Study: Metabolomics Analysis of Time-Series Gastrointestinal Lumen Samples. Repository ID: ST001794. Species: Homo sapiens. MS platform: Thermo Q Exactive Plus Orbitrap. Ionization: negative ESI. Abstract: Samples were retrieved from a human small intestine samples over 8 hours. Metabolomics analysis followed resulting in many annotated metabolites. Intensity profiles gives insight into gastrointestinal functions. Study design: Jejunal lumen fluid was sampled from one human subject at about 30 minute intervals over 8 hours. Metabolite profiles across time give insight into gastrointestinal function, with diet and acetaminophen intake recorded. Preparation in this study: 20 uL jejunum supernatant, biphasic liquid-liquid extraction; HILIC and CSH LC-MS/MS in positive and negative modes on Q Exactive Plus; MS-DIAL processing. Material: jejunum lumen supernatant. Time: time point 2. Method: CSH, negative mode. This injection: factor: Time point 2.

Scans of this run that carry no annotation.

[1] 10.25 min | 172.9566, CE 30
Mass & Relative intensity \\
154.946 & 100 \\
172.957 & 19 \\

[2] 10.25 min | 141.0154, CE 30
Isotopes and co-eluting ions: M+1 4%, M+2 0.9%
Mass & Relative intensity \\
81.031 & 100 \\
124.550 & 83 \\

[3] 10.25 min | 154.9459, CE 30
Mass & Relative intensity \\
72.992 & 24 \\
73.028 & 3 \\
135.149 & 1 \\
135.962 & 2 \\
154.946 & 100 \\

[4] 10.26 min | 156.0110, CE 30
Mass & Relative intensity \\
78.972 & 2 \\
79.979 & 3 \\
92.049 & 49 \\
156.011 & 100 \\

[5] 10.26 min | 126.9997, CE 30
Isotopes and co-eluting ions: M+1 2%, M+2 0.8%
Mass & Relative intensity \\
77.926 & 100 \\
89.261 & 89 \\
106.558 & 99 \\

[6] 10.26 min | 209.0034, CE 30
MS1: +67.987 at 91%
Mass & Relative intensity \\
76.969 & 3 \\
80.005 & 2 \\
84.990 & 3 \\
99.006 & 3 \\
127.000 & 100 \\
127.036 & 4 \\
141.015 & 21 \\
166.983 & 3 \\
191.055 & 3 \\

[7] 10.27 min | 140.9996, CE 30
Mass & Relative intensity \\
73.232 & 100 \\
92.389 & 89 \\
134.364 & 89 \\

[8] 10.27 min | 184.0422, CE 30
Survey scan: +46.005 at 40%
Mass & Relative intensity \\
76.969 & 6 \\
76.973 & 1 \\
94.979 & 4 \\
164.016 & 1 \\
166.032 & 10 \\
182.026 & 3 \\
184.042 & 100 \\

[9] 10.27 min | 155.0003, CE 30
Mass & Relative intensity \\
72.992 & 100 \\
73.028 & 11 \\
106.957 & 7 \\

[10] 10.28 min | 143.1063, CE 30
Mass & Relative intensity \\
141.860 & 12 \\
143.024 & 68 \\
143.106 & 100 \\

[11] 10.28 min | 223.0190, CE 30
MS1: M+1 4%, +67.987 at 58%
Mass & Relative intensity \\
99.005 & 4 \\
141.015 & 100 \\
141.052 & 4 \\

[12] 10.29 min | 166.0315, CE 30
Mass & Relative intensity \\
120.155 & 52 \\
130.736 & 58 \\
148.021 & 55 \\
166.032 & 100 \\

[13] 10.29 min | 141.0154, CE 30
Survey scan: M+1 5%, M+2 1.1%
Mass & Relative intensity \\
79.708 & 96 \\
134.019 & 100 \\

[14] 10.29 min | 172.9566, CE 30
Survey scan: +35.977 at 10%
Mass & Relative intensity \\
154.946 & 100 \\
172.957 & 20 \\

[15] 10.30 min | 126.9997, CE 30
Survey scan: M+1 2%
Mass & Relative intensity \\
98.092 & 87 \\
113.711 & 100 \\

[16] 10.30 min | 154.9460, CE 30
Mass & Relative intensity \\
72.992 & 20 \\
73.028 & 1 \\
78.372 & 1 \\
80.125 & 2 \\
142.614 & 1 \\
154.946 & 100 \\

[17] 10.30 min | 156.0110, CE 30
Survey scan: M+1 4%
Mass & Relative intensity \\
78.972 & 1 \\
79.980 & 3 \\
92.049 & 45 \\
156.011 & 100 \\

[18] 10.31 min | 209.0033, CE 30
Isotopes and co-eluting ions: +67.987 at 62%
Mass & Relative intensity \\
76.968 & 3 \\
78.958 & 3 \\
84.989 & 4 \\
127.000 & 100 \\
127.036 & 3 \\
141.016 & 19 \\
166.982 & 4 \\
191.056 & 3 \\

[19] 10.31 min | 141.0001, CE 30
Mass & Relative intensity \\
85.688 & 100 \\
113.715 & 98 \\

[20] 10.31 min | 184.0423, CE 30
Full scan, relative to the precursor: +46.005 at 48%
Mass & Relative intensity \\
76.969 & 6 \\
84.976 & 1 \\
94.979 & 3 \\
100.056 & 1 \\
166.031 & 10 \\
182.027 & 3 \\
184.042 & 100 \\

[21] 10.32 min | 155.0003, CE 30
Mass & Relative intensity \\
72.992 & 100 \\
73.028 & 26 \\
96.975 & 6 \\
109.123 & 7 \\

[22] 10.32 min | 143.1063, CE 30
Mass & Relative intensity \\
79.251 & 19 \\
85.369 & 24 \\
117.417 & 29 \\
131.120 & 20 \\
143.107 & 100 \\

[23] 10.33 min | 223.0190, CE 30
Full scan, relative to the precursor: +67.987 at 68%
Mass & Relative intensity \\
99.005 & 5 \\
141.015 & 100 \\
141.052 & 3 \\

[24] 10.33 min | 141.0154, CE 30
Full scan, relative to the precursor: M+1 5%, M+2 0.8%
Mass & Relative intensity \\
71.979 & 100 \\
128.727 & 88 \\

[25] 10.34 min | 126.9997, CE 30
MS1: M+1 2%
Mass & Relative intensity \\
82.980 & 82 \\
110.589 & 100 \\

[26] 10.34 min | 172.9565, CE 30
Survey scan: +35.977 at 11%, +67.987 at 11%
Mass & Relative intensity \\
76.969 & 2 \\
154.946 & 100 \\
172.957 & 21 \\

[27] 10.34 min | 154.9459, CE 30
Mass & Relative intensity \\
72.992 & 20 \\
73.028 & 1 \\
94.979 & 2 \\
102.989 & 1 \\
113.059 & 2 \\
154.946 & 100 \\

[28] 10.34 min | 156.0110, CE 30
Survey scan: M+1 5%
Mass & Relative intensity \\
78.972 & 3 \\
79.979 & 3 \\
92.049 & 46 \\
114.091 & 1 \\
156.011 & 100 \\

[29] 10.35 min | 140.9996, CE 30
Mass & Relative intensity \\
82.676 & 77 \\
135.462 & 100 \\

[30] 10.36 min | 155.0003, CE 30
Mass & Relative intensity \\
72.992 & 100 \\
73.028 & 12 \\
85.881 & 6 \\
94.000 & 6 \\

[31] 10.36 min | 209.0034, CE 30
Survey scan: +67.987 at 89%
Mass & Relative intensity \\
84.989 & 4 \\
127.000 & 100 \\
127.037 & 4 \\
141.015 & 22 \\
166.983 & 4 \\
168.085 & 2 \\
191.055 & 3 \\

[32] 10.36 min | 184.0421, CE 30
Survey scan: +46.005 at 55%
Mass & Relative intensity \\
76.969 & 6 \\
78.984 & 1 \\
94.979 & 4 \\
166.032 & 10 \\
184.042 & 100 \\

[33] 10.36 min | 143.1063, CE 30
Mass & Relative intensity \\
75.867 & 16 \\
143.106 & 100 \\

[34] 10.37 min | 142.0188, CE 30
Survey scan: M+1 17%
Mass & Relative intensity \\
70.723 & 100 \\
71.226 & 84 \\
71.317 & 100 \\
82.286 & 94 \\
85.528 & 80 \\
98.466 & 84 \\

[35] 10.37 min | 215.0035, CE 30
Mass & Relative intensity \\
92.049 & 3 \\
93.052 & 4 \\
138.038 & 2 \\
142.996 & 3 \\
143.999 & 7 \\
147.100 & 16 \\
149.115 & 35 \\
154.946 & 100 \\
159.009 & 3 \\
172.956 & 16 \\
196.993 & 15 \\
203.161 & 2 \\

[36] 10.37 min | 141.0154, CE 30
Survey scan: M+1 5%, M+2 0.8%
Mass & Relative intensity \\
109.427 & 100 \\

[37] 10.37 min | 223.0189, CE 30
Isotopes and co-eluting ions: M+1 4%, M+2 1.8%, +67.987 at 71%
Mass & Relative intensity \\
99.005 & 4 \\
141.015 & 100 \\
141.052 & 3 \\

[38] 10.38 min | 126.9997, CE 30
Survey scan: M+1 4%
Mass & Relative intensity \\
102.095 & 100 \\

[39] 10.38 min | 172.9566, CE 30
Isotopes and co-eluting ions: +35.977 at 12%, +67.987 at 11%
Mass & Relative intensity \\
76.968 & 2 \\
154.946 & 100 \\
172.957 & 20 \\

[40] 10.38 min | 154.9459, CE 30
Mass & Relative intensity \\
71.989 & 1 \\
72.992 & 20 \\
73.028 & 3 \\
129.906 & 1 \\
154.946 & 100 \\

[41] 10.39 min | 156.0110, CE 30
Mass & Relative intensity \\
78.972 & 2 \\
79.979 & 3 \\
92.049 & 45 \\
156.011 & 100 \\

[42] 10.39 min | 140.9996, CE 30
Mass & Relative intensity \\
74.003 & 85 \\
85.903 & 78 \\
86.001 & 85 \\
90.937 & 83 \\
108.952 & 78 \\
118.981 & 91 \\
120.906 & 87 \\
125.125 & 83 \\
127.855 & 93 \\
134.000 & 100 \\
134.132 & 100 \\
137.044 & 81 \\

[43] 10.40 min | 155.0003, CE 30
Mass & Relative intensity \\
72.992 & 100 \\
73.028 & 27 \\
76.938 & 8 \\
104.929 & 6 \\

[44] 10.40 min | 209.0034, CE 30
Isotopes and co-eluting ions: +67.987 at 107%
Mass & Relative intensity \\
84.990 & 3 \\
94.979 & 2 \\
99.005 & 3 \\
127.000 & 100 \\
141.016 & 18 \\
166.981 & 3 \\
191.055 & 3 \\

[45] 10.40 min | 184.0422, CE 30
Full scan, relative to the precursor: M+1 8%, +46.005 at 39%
Mass & Relative intensity \\
76.968 & 5 \\
80.952 & 1 \\
82.937 & 1 \\
94.979 & 3 \\
148.021 & 1 \\
152.029 & 1 \\
166.031 & 9 \\
182.026 & 1 \\
184.042 & 100 \\

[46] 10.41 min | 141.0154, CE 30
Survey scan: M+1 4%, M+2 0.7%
Mass & Relative intensity \\
81.501 & 99 \\
88.629 & 100 \\

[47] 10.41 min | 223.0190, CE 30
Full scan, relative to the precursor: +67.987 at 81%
Mass & Relative intensity \\
99.004 & 4 \\
141.015 & 100 \\

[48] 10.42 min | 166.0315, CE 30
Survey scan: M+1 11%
Mass & Relative intensity \\
75.961 & 100 \\
122.031 & 74 \\
148.021 & 85 \\
151.062 & 92 \\
164.015 & 87 \\
166.033 & 72 \\

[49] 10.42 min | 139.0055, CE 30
Mass & Relative intensity \\
72.944 & 4 \\
79.744 & 4 \\
94.418 & 4 \\
96.959 & 100 \\
139.006 & 33 \\

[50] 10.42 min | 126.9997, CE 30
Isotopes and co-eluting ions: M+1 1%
Mass & Relative intensity \\
93.125 & 100 \\
95.104 & 94 \\
113.698 & 80 \\

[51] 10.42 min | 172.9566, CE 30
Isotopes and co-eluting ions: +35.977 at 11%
Mass & Relative intensity \\
154.946 & 100 \\
172.957 & 20 \\

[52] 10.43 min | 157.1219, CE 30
Mass & Relative intensity \\
75.007 & 33 \\
89.023 & 10 \\
93.052 & 10 \\
98.938 & 23 \\
113.096 & 4 \\
113.925 & 100 \\
115.153 & 2 \\
157.122 & 94 \\

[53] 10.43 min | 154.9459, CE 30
Mass & Relative intensity \\
72.088 & 1 \\
72.992 & 25 \\
91.143 & 1 \\
119.202 & 2 \\
127.279 & 2 \\
145.218 & 1 \\
154.946 & 100 \\

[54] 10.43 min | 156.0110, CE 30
Mass & Relative intensity \\
78.972 & 3 \\
79.979 & 2 \\
92.049 & 42 \\
156.011 & 100 \\

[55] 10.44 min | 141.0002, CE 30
Mass & Relative intensity \\
97.944 & 100 \\
134.183 & 96 \\

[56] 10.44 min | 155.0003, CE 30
Mass & Relative intensity \\
72.992 & 100 \\
73.028 & 11 \\
146.757 & 6 \\

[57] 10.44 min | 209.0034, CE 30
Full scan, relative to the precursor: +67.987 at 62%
Mass & Relative intensity \\
76.969 & 3 \\
78.957 & 2 \\
84.989 & 3 \\
99.005 & 2 \\
127.000 & 100 \\
141.016 & 27 \\
191.055 & 2 \\

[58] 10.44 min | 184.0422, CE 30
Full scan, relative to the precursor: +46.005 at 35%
Mass & Relative intensity \\
76.968 & 5 \\
94.979 & 4 \\
164.016 & 1 \\
166.031 & 10 \\
166.086 & 1 \\
182.027 & 3 \\
184.042 & 100 \\

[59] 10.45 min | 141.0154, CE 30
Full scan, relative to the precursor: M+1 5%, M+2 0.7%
Mass & Relative intensity \\
79.637 & 87 \\
104.889 & 100 \\
119.782 & 83 \\
121.775 & 96 \\
131.523 & 88 \\

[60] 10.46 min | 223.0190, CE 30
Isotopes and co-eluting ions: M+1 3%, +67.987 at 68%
Mass & Relative intensity \\
99.005 & 5 \\
141.015 & 100 \\
141.051 & 3 \\
